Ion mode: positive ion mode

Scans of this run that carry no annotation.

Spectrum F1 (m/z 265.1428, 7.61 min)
119.085 36
145.101 45
159.117 53
187.111 46
191.106 86
205.122 73
219.138 57
247.133 65
247.169 59
265.143 100

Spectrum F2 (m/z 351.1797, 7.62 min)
93.070 83
95.085 58
107.085 48
133.101 44
273.148 56
287.164 57
315.158 49
333.169 71
333.206 45
351.179 100

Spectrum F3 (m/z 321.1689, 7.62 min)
107.085 24
243.138 28
257.154 31
261.148 38
275.164 32
285.148 27
302.713 27
303.159 64
303.194 24
321.168 100

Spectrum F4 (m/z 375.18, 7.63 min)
93.070 14
119.086 14
121.065 17
145.101 19
157.101 16
269.153 15
329.174 15
357.168 29
357.204 17
375.178 100

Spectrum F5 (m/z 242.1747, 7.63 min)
81.070 30
105.070 15
119.086 16
123.117 22
147.117 100
165.127 61
175.112 18
182.154 48
193.122 35
210.149 33

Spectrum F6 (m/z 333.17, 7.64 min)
119.085 21
157.101 22
187.112 20
213.127 22
269.153 25
273.148 23
287.164 35
315.158 44
315.196 28
333.168 100

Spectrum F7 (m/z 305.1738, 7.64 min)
107.085 23
157.101 26
159.116 25
161.096 21
171.117 25
245.117 21
245.153 39
259.168 32
287.164 68
305.174 100

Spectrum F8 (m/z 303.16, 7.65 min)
107.085 16
119.085 14
131.085 15
157.101 15
173.095 15
243.137 30
257.153 23
285.148 37
285.184 20
303.158 100

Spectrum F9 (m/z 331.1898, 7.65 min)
95.085 15
107.085 13
119.085 13
121.101 14
157.101 13
271.169 14
285.185 13
313.142 13
313.179 34
331.189 100

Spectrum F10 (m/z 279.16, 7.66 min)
145.101 35
149.023 30
159.117 32
187.112 28
201.127 37
219.137 37
233.153 36
247.131 28
261.148 74
279.158 100

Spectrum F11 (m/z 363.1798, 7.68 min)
173.096 22
271.168 24
281.153 22
285.148 26
299.163 36
303.159 26
317.174 29
327.158 32
345.169 68
363.178 100

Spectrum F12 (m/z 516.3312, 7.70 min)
105.070 8
107.086 10
109.065 10
121.101 7
133.101 8
248.166 7
266.174 18
416.282 9
498.322 41
516.333 100
